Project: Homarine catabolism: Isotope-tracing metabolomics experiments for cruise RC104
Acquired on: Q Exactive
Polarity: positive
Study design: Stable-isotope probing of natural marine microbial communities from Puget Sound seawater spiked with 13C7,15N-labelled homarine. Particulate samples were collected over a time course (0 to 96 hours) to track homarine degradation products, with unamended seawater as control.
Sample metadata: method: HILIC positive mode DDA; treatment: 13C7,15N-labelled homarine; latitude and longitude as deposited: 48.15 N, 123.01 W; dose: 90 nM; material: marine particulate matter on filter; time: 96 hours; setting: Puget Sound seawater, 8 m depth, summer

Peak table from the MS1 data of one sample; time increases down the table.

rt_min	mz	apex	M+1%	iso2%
8.88	161.0959	2.7e4	-	-
8.88	114.9867	2.6e4	-	-
8.88	294.9785	1.8e4	-	-
8.88	134.0964	1.7e4	-	-
8.88	339.8323	1.5e4	-	-
8.88	312.8874	1.5e4	-	-
8.88	262.1454	1.4e4	-	-
8.88	385.2803	1.2e4	-	-
8.88	299.8838	1.2e4	-	-
8.88	467.7258	1.2e4	-	-
8.88	188.1280	1.1e4	-	-
8.88	393.7604	1.0e4	-	-
8.88	536.1646	9.3e3	-	-
8.88	469.7234	9.0e3	-	-
8.88	436.7850	8.6e3	-	-
8.90	283.9063	6.7e4	21	65
8.90	167.0676	5.6e4	-	-
8.90	182.0783	4.2e4	-	-
8.90	397.7565	4.2e4	-	-
8.90	239.1591	3.8e4	-	-
8.90	183.0624	3.0e4	-	-
8.90	243.9578	3.0e4	-	-
8.90	241.9597	3.0e4	-	-
8.90	241.1594	2.9e4	-	-
8.90	242.8797	2.0e4	-	-
8.90	605.7434	1.8e4	-	-
8.90	294.2019	1.6e4	-	-
8.90	296.9764	1.5e4	-	-
8.90	265.1378	1.5e4	-	-
8.90	170.0646	1.4e4	-	-
8.90	240.8819	1.3e4	-	-
8.90	180.0728	1.2e4	-	-
8.90	607.7412	1.2e4	-	-
8.90	110.0603	1.1e4	-	-
8.90	402.7118	1.1e4	-	-
8.90	149.0937	1.0e4	-	-
8.90	137.1073	9.9e3	-	-
8.90	440.7809	9.8e3	-	-
8.90	101.0794	8.6e3	-	-
8.93	399.7543	3.3e4	-	-
8.93	116.9846	2.7e4	-	-
8.93	226.9461	1.4e4	-	-
8.93	298.8059	1.3e4	-	-
8.93	246.9924	1.2e4	-	-
8.93	105.0679	1.1e4	-	-
8.93	89.0602	1.1e4	-	-
8.93	190.0895	1.0e4	-	-
8.93	94.0527	1.0e4	-	-
8.93	317.8304	9.4e3	-	-
8.93	581.5757	9.1e3	-	-
8.95	240.1624	4.6e4	17	-
8.95	228.0686	2.7e4	-	-
8.95	395.7584	2.6e4	-	-
8.95	200.0681	2.4e4	-	-
8.95	340.1226	2.3e4	-	-
8.95	154.0633	2.1e4	-	-
8.95	123.0490	1.8e4	-	-
8.95	169.0721	1.5e4	-	-
8.95	200.9334	1.5e4	-	-
8.95	297.9322	1.4e4	-	-
8.95	156.0136	1.4e4	-	-
8.95	82.0531	1.1e4	-	-
8.95	243.2065	1.1e4	-	-
8.95	338.9586	1.1e4	-	-
8.95	401.7521	1.0e4	-	-
8.95	127.0866	9.5e3	-	-
8.95	340.9567	8.7e3	-	-
8.97	122.0313	7.4e4	-	-
8.97	140.0107	5.8e4	-	-
8.97	147.1208	2.5e4	-	-
8.97	341.8303	2.1e4	-	-
8.97	216.0801	1.6e4	-	-
8.97	244.8777	1.4e4	-	-
8.97	310.8895	1.3e4	-	-
8.97	392.2870	1.1e4	-	-
9.00	184.9558	7.7e4	14	-
9.00	229.9778	4.8e4	-	-
9.00	226.9829	4.0e4	-	-
9.00	202.9663	2.8e4	-	-
9.00	173.0920	2.3e4	-	-
9.00	215.0887	1.5e4	-	-
9.00	228.2320	1.3e4	-	-
9.00	290.8595	1.3e4	-	-
9.00	300.8037	1.3e4	-	-
9.00	333.1652	1.2e4	-	-
9.00	336.3256	1.1e4	-	-
9.00	117.0661	1.0e4	-	-
9.00	203.0066	9.1e3	-	-
9.02	204.9644	2.8e4	-	-
9.02	179.0847	2.2e4	-	-
9.02	188.9513	1.3e4	-	-
9.02	313.1430	1.1e4	-	-
9.02	117.1137	1.0e4	-	-
9.02	739.3026	9.2e3	-	-
9.04	370.1550	3.0e4	51	-
9.04	222.1122	1.1e4	-	-
9.04	318.9627	1.1e4	-	-
9.04	121.3770	9.8e3	-	-
9.04	120.6881	9.5e3	-	-
9.06	119.0834	4.8e4	-	-
9.06	140.0375	3.7e4	-	-
9.06	129.1023	3.6e4	-	-
9.06	222.1335	2.5e4	-	-
9.06	198.0760	1.3e4	-	-
9.06	196.0368	1.3e4	-	-
9.06	167.0537	1.2e4	-	-
9.06	350.8493	1.1e4	-	-
9.06	178.9983	1.1e4	-	-
9.06	312.1915	1.0e4	-	-
9.06	396.3943	1.0e4	-	-
9.08	130.0499	5.3e4	-	-
9.08	171.0763	2.2e4	-	-
9.08	222.1086	1.7e4	-	-
9.08	121.0887	1.1e4	-	-
9.08	332.9886	1.0e4	-	-
9.08	174.0430	1.0e4	-	-
9.08	213.1232	9.5e3	-	-
9.10	95.0495	1.9e4	-	-
9.10	348.7724	1.9e4	-	-
9.10	261.0082	1.5e4	-	-
9.10	116.0021	1.4e4	-	-
9.10	107.0607	1.1e4	-	-
9.13	238.0933	1.5e4	-	-
9.13	123.0314	1.5e4	-	-
9.13	200.9803	1.1e4	-	-
9.13	198.0794	9.6e3	-	-
9.13	301.0186	9.2e3	-	-
9.15	186.0423	1.3e4	-	-
9.15	263.0060	1.2e4	-	-
9.15	180.0728	1.1e4	-	-
9.15	154.0498	1.1e4	-	-
9.15	156.0782	1.1e4	-	-
9.15	169.0606	9.8e3	-	-
9.15	324.0588	9.1e3	-	-
9.17	228.1341	6.0e4	-	-
9.17	168.0654	3.2e4	-	-
9.17	188.1644	2.4e4	-	-
9.17	84.0813	2.2e4	-	-
9.17	98.0968	1.7e4	-	-
9.17	73.0848	1.3e4	-	-
9.17	492.3234	8.7e3	-	-
9.17	213.1595	8.5e3	-	-
9.20	182.0236	4.0e4	-	-
9.20	288.8616	1.7e4	-	-
9.20	290.2686	9.1e3	-	-
9.22	198.1236	5.1e4	12	-
9.22	358.2696	2.1e4	-	-
9.22	153.0658	2.1e4	-	-
9.22	95.0495	1.8e4	-	-
9.22	349.8839	1.1e4	-	-
9.22	185.0770	1.0e4	-	-
9.24	154.1338	1.4e4	-	-
9.26	187.1440	1.5e4	-	-
9.26	260.8904	1.0e4	-	-
9.26	208.1695	9.3e3	-	-
9.31	115.5574	2.1e4	-	-
9.31	347.8860	1.9e4	-	-
9.31	255.0206	1.8e4	-	-
9.31	184.0444	1.2e4	-	-
9.31	162.9844	9.8e3	-	-
9.31	160.1332	9.3e3	-	-
9.33	244.9442	2.9e4	-	-
9.33	121.0397	1.8e4	-	-
9.33	137.0708	1.3e4	-	-
9.33	220.1177	1.3e4	-	-
9.33	271.0078	1.0e4	-	-
9.33	213.0943	1.0e4	-	-
9.33	201.0389	1.0e4	-	-
9.36	109.0763	3.4e4	-	-
9.36	314.0007	1.7e4	-	-
9.36	154.5828	1.1e4	-	-
9.36	104.1073	1.1e4	-	-
9.36	113.0001	1.0e4	-	-
9.36	159.0303	9.9e3	-	-
9.36	124.0039	9.9e3	-	-
9.36	286.9359	9.5e3	-	-
9.36	195.1211	9.2e3	-	-
9.36	112.0872	9.2e3	-	-
9.36	224.1643	8.8e3	-	-
9.36	236.0738	8.5e3	-	-
9.38	110.0841	2.7e4	-	-
9.38	95.0495	1.9e4	-	-
9.38	226.9461	1.5e4	-	-
9.38	140.0668	1.1e4	-	-
9.38	583.4534	9.7e3	-	-
9.38	247.1003	8.9e3	-	-
9.38	74.5312	8.7e3	-	-
9.41	144.0654	2.7e4	-	-
9.41	285.9705	2.0e4	-	-
9.41	140.0042	1.5e4	-	-
9.41	288.9337	1.4e4	-	-
9.41	302.9345	1.1e4	-	-
9.43	173.0470	4.0e4	-	-
9.43	239.0211	3.5e4	-	-
9.43	283.9727	1.8e4	-	-
9.43	144.1382	1.2e4	-	-
9.43	330.9258	1.1e4	-	-
9.43	396.9696	1.1e4	-	-
9.43	224.0949	1.0e4	-	-
9.43	195.0878	9.6e3	-	-
